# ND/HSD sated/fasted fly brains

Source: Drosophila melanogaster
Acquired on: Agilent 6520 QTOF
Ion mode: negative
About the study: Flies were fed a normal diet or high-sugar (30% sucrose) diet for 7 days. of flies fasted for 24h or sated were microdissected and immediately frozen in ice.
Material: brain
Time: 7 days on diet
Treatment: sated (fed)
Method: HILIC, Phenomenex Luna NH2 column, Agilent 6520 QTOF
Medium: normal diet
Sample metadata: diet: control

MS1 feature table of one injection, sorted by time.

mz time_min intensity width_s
233.046 23.93 8.3e2 6
691.976 23.94 1.3e3 33
374.851 23.94 1.1e3 9
150.936 23.94 7.6e2 10
408.876 23.94 6.8e2 8
577.818 23.96 2.2e3 108
354.854 23.96 1.3e3 64
637.788 23.96 8.6e2 28
759.770 23.96 7.0e2 90
655.792 23.98 9.4e2 66
450.836 23.98 7.0e2 20
681.790 23.98 6.9e2 39
699.789 23.98 6.8e2 21
596.803 23.99 1.1e3 12
186.975 23.99 1.1e3 18
253.020 23.99 8.3e2 9
353.858 24.01 1.1e3 40
275.881 24.01 7.9e2 35
287.916 24.01 6.5e2 7
682.789 24.03 1.4e3 17
254.958 24.03 9.6e2 11
390.865 24.04 1.1e3 10
94.982 24.04 7.1e2 58
313.897 24.04 6.9e2 24
196.905 24.06 1.2e3 16
501.840 24.08 9.1e2 15
276.928 24.08 8.5e2 44
581.808 24.09 6.6e2 30
143.108 24.09 6.6e2 20
516.799 24.14 8.8e2 18
285.049 24.14 7.1e2 24
235.919 24.14 6.8e2 52
708.776 24.14 6.8e2 52
214.914 24.18 2.2e3 132
330.906 24.18 1.2e3 6
212.914 24.18 1.2e3 23
276.880 24.18 7.4e2 11
366.890 24.18 7.2e2 19
413.861 24.19 1.4e3 7
348.858 24.19 6.7e2 22
381.902 24.19 6.7e2 35
399.863 24.21 1.2e3 124
295.887 24.21 8.1e2 16
521.845 24.21 6.7e2 69
270.931 24.23 1.1e3 8
681.791 24.24 1.1e3 40
716.758 24.24 8.3e2 94
786.755 24.24 7.1e2 40
544.846 24.26 7.8e2 33
491.802 24.26 6.6e2 30
176.934 24.28 1.6e3 8
550.762 24.28 6.9e2 8
196.906 24.29 1.5e3 23
596.812 24.29 1.4e3 40
354.856 24.29 1.2e3 42
212.912 24.29 9.7e2 4
595.790 24.33 9.0e2 10
254.954 24.33 7.6e2 10
371.868 24.34 1.3e3 59
314.894 24.34 1.3e3 26
276.882 24.34 7.5e2 19
700.798 24.38 9.7e2 57
432.831 24.38 8.8e2 66
275.882 24.38 8.0e2 40
194.903 24.39 1.1e3 9
621.825 24.39 8.0e2 77
553.821 24.41 1.0e3 6
364.892 24.41 9.5e2 25
306.077 24.43 7.2e2 59
150.936 24.44 9.0e2 10
257.927 24.46 2.1e3 9
595.803 24.46 9.1e2 19
212.914 24.46 9.0e2 13
339.901 24.46 7.0e2 7
812.748 24.46 6.8e2 151
1041.040 24.48 1.5e3 66
350.854 24.48 8.4e2 16
613.784 24.49 6.8e2 100
597.809 24.49 6.6e2 12
311.903 24.53 1.3e3 13
208.070 24.53 7.5e2 30
295.885 24.53 6.9e2 17
175.953 24.53 6.9e2 7
314.898 24.58 1.0e3 9
442.872 24.58 9.7e2 11
551.815 24.58 8.2e2 11
622.822 24.59 1.3e3 95
311.907 24.63 1.2e3 8
255.231 24.63 8.3e2 9
838.744 24.63 7.9e2 212
330.903 24.64 1.7e3 70
196.904 24.64 1.2e3 5
759.769 24.64 9.0e2 64
400.857 24.64 7.8e2 12
358.880 24.68 1.6e3 74
354.856 24.68 1.6e3 55
276.880 24.68 7.3e2 5
254.906 24.69 1.6e3 9
270.929 24.69 1.0e3 8
138.938 24.71 1.3e3 30
452.830 24.71 8.1e2 8
413.875 24.73 1.3e3 17
516.801 24.73 7.1e2 7
176.045 24.74 9.9e2 39
313.899 24.74 9.0e2 66
502.836 24.74 8.8e2 22
521.839 24.76 6.9e2 12
442.869 24.78 1.4e3 153
390.866 24.78 1.2e3 89
537.803 24.78 8.7e2 13
186.973 24.81 1.2e3 10
254.959 24.81 9.6e2 31
683.793 24.81 7.3e2 9
314.894 24.83 1.1e3 10
1002.913 24.84 7.8e2 8
983.994 24.84 7.0e2 16
59.015 24.84 6.9e2 37
492.801 24.88 6.8e2 38
337.060 24.88 6.7e2 37
314.889 24.89 1.4e3 8
196.905 24.89 1.4e3 8
734.772 24.91 8.3e2 9
458.830 24.93 1.7e3 178
554.816 24.93 1.0e3 91
596.805 24.94 1.1e3 11
285.047 24.94 9.6e2 42
198.954 24.94 8.8e2 74
330.846 24.94 7.7e2 20
138.937 24.96 1.7e3 42
595.795 24.96 9.8e2 38
431.834 24.98 9.1e2 78
491.807 24.99 7.4e2 10
176.930 25.01 1.7e3 22
260.918 25.01 1.6e3 30
374.854 25.01 1.4e3 189
276.880 25.01 9.4e2 12
708.774 25.01 8.0e2 58
317.889 25.01 7.0e2 12
196.910 25.03 1.2e3 5
501.839 25.03 1.2e3 149
700.796 25.03 1.1e3 43
353.857 25.04 1.2e3 37
559.809 25.04 7.5e2 24
681.793 25.06 8.4e2 81
550.768 25.06 7.5e2 57
285.097 25.06 7.0e2 31
276.930 25.08 1.1e3 32
561.814 25.08 7.2e2 34
254.908 25.09 1.7e3 21
655.794 25.09 1.2e3 142
364.889 25.09 9.3e2 49
143.108 25.09 6.7e2 50
356.846 25.09 6.5e2 23
699.796 25.11 6.9e2 59
186.976 25.13 1.7e3 46
311.901 25.13 1.6e3 11
596.815 25.13 1.1e3 27
415.873 25.14 1.7e3 193
761.767 25.14 8.4e2 22
319.891 25.14 6.5e2 14
288.910 25.16 1.8e3 88
272.881 25.16 1.3e3 114
371.868 25.16 1.3e3 73
452.828 25.16 7.8e2 48
478.837 25.16 7.4e2 68
196.934 25.16 7.2e2 10
622.823 25.18 1.3e3 99
956.975 25.18 1.0e3 38
400.860 25.18 7.5e2 77
413.875 25.19 1.8e3 8
196.905 25.19 1.6e3 13
357.887 25.21 8.0e2 16
319.887 25.21 7.3e2 48
276.878 25.23 9.5e2 6
150.940 25.23 9.2e2 24
761.773 25.23 8.6e2 16
353.859 25.24 1.5e3 37
235.920 25.24 7.3e2 23
176.932 25.26 1.8e3 115
657.792 25.26 1.3e3 140
560.806 25.26 1.2e3 138
699.786 25.26 6.6e2 14
413.852 25.28 1.4e3 18
379.909 25.28 1.0e3 122
276.928 25.28 7.6e2 38
378.994 25.28 7.0e2 26
314.889 25.29 1.3e3 19
390.870 25.29 1.1e3 8
276.883 25.31 6.9e2 5
254.958 25.34 9.9e2 9
275.879 25.34 8.3e2 4
672.761 25.34 6.5e2 7
413.875 25.36 1.5e3 5
516.804 25.36 8.2e2 30
491.803 25.36 6.6e2 15
477.839 25.38 1.7e3 124
520.847 25.38 1.6e3 167
260.918 25.39 1.3e3 19
255.232 25.39 8.6e2 31
735.769 25.39 7.3e2 48
613.784 25.39 6.8e2 13
114.926 25.41 1.6e3 29
212.914 25.41 1.2e3 57
171.139 25.41 6.5e2 51
155.061 25.43 1.2e3 24
317.893 25.43 8.0e2 11
413.862 25.44 1.4e3 6
314.896 25.44 1.2e3 20
353.855 25.44 1.1e3 8
253.020 25.44 1.0e3 26
176.979 25.44 8.1e2 32
654.752 25.44 7.5e2 15
330.907 25.46 1.4e3 20
186.975 25.46 1.3e3 24
141.017 25.46 6.7e2 34
175.955 25.48 7.4e2 36
726.788 25.48 6.7e2 46
208.069 25.51 8.6e2 50
254.907 25.53 1.5e3 31
417.872 25.53 6.6e2 15
492.797 25.54 7.3e2 14
150.938 25.56 9.7e2 6
275.880 25.56 8.1e2 32
212.918 25.58 9.5e2 11
432.833 25.58 9.3e2 7
197.042 25.58 9.1e2 16
254.959 25.58 8.0e2 12
630.793 25.58 7.4e2 172
176.047 25.59 1.0e3 43
560.801 25.59 9.1e2 15
332.890 25.59 7.8e2 9
551.813 25.59 7.1e2 20
176.979 25.61 8.1e2 14
535.085 25.61 7.5e2 20
458.833 25.63 2.0e3 11
742.758 25.63 6.7e2 18
596.816 25.64 1.3e3 27
255.234 25.64 7.9e2 17
734.762 25.66 1.1e3 11
198.955 25.68 8.5e2 32
413.862 25.69 1.6e3 7
288.910 25.69 1.6e3 15
699.788 25.71 6.9e2 9
550.768 25.73 9.3e2 40
332.883 25.76 8.2e2 7
196.903 25.78 1.2e3 9
150.938 25.78 8.3e2 12
155.060 25.84 1.0e3 13
254.953 25.84 8.8e2 15
253.020 25.84 8.7e2 18
538.805 25.84 6.5e2 11
413.875 25.86 1.3e3 17
478.837 25.86 8.0e2 18
492.801 25.86 7.4e2 26
716.764 25.86 6.5e2 11
270.880 25.89 2.1e3 9
431.830 25.89 7.4e2 15
233.045 25.91 8.2e2 8
551.819 25.91 7.8e2 11
285.046 25.91 6.5e2 4
864.737 25.91 6.5e2 76
672.749 25.96 6.7e2 27
186.974 25.98 1.6e3 22
374.857 25.98 1.4e3 31
255.232 25.98 7.5e2 10
408.871 25.98 7.3e2 11
235.920 25.98 7.2e2 21
358.880 25.99 1.7e3 79
612.785 25.99 1.4e3 200
682.790 25.99 1.3e3 221
143.108 25.99 7.4e2 37
252.925 26.01 1.6e3 46
208.070 26.01 1.1e3 19
400.867 26.01 8.8e2 15
314.891 26.03 1.6e3 21
459.828 26.03 8.4e2 36
551.812 26.04 8.9e2 13
372.864 26.06 2.1e3 207
516.808 26.06 8.3e2 6
168.963 26.08 9.0e2 18
211.919 26.08 7.5e2 9
317.891 26.08 7.1e2 9
296.881 26.08 6.9e2 13
416.871 26.09 1.7e3 165
553.818 26.09 1.3e3 220
596.808 26.09 1.3e3 11
285.049 26.09 1.2e3 27
595.799 26.09 1.1e3 7
759.769 26.09 9.6e2 89
276.879 26.09 9.4e2 33
426.027 26.09 7.9e2 9
291.086 26.09 6.9e2 31
330.905 26.11 1.6e3 37
114.927 26.11 1.3e3 23
637.785 26.11 1.1e3 195
312.983 26.11 7.8e2 22
559.810 26.11 6.9e2 63
137.937 26.13 1.9e3 44
186.977 26.13 1.6e3 13
700.796 26.13 1.2e3 128
1002.917 26.13 1.0e3 6
392.855 26.13 9.5e2 42
967.996 26.13 7.8e2 14
490.801 26.14 1.9e3 152
505.987 26.14 1.2e3 15
478.838 26.14 9.8e2 27
431.834 26.14 9.7e2 18
639.783 26.16 1.2e3 263
516.022 26.16 9.4e2 16
255.235 26.16 9.3e2 29
630.794 26.16 8.1e2 19
442.870 26.18 1.5e3 113
272.882 26.18 1.2e3 29
212.919 26.18 8.7e2 8
390.866 26.19 1.2e3 57
708.776 26.19 7.5e2 64
399.864 26.21 1.4e3 89
596.817 26.21 1.4e3 10
657.791 26.21 1.4e3 105
761.769 26.21 9.2e2 48
638.783 26.23 2.1e3 327
196.906 26.23 1.9e3 39
275.882 26.23 1.3e3 30
595.791 26.23 1.1e3 8
379.908 26.23 1.0e3 44
198.954 26.23 1.0e3 22
313.902 26.23 8.9e2 38
452.825 26.23 8.8e2 24
378.990 26.23 8.8e2 40
253.018 26.23 8.0e2 18
400.860 26.23 6.7e2 15
362.898 26.23 6.5e2 26
415.874 26.24 2.2e3 31
374.853 26.24 1.4e3 17
252.922 26.24 1.2e3 18
348.856 26.24 6.6e2 7
537.807 26.26 1.0e3 160
699.795 26.26 7.9e2 40
373.861 26.26 7.3e2 67
491.807 26.26 6.8e2 11
356.849 26.26 6.7e2 27
332.887 26.28 9.6e2 22
516.809 26.28 7.7e2 7
716.760 26.29 7.6e2 50
538.803 26.29 7.0e2 42
197.039 26.34 1.0e3 59
598.811 26.34 6.8e2 20
683.789 26.36 9.5e2 146
317.894 26.36 9.1e2 15
152.932 26.36 7.8e2 28
168.962 26.36 6.7e2 18
533.812 26.38 1.9e3 340
134.972 26.38 1.2e3 30
658.791 26.38 1.0e3 98
94.982 26.38 8.8e2 33
216.918 26.38 7.7e2 31
354.856 26.39 1.9e3 104
432.830 26.39 1.1e3 66
233.048 26.39 1.0e3 7
254.954 26.39 9.3e2 6
621.823 26.39 7.7e2 73
786.749 26.39 7.2e2 12
491.800 26.39 6.8e2 9
580.814 26.41 1.9e3 291
138.937 26.41 1.9e3 46
150.939 26.41 1.4e3 14
560.807 26.41 1.3e3 61
734.768 26.41 1.1e3 121
176.978 26.41 9.7e2 22
306.077 26.41 7.4e2 35
544.848 26.41 7.0e2 23
628.742 26.41 6.5e2 29
311.904 26.43 2.2e3 116
353.858 26.43 1.5e3 108
499.842 26.43 1.5e3 215
374.856 26.43 1.3e3 22
630.792 26.43 9.2e2 83
516.812 26.43 7.8e2 10
337.064 26.43 7.7e2 32
597.816 26.43 7.3e2 11
174.061 26.43 6.5e2 25
254.907 26.44 1.9e3 67
520.847 26.44 1.8e3 66
176.932 26.44 1.5e3 32
554.816 26.44 1.3e3 93
272.882 26.44 1.2e3 21
314.895 26.44 1.2e3 18
364.890 26.44 1.2e3 66
551.819 26.44 7.6e2 38
176.047 26.46 1.0e3 11
253.020 26.46 9.6e2 40
332.892 26.46 9.3e2 7
312.979 26.46 8.5e2 25
581.814 26.46 8.0e2 48
556.803 26.46 7.2e2 22
397.041 26.46 6.8e2 15
141.017 26.46 6.8e2 50
291.087 26.46 6.5e2 10
260.920 26.48 1.9e3 136
416.873 26.48 1.6e3 34
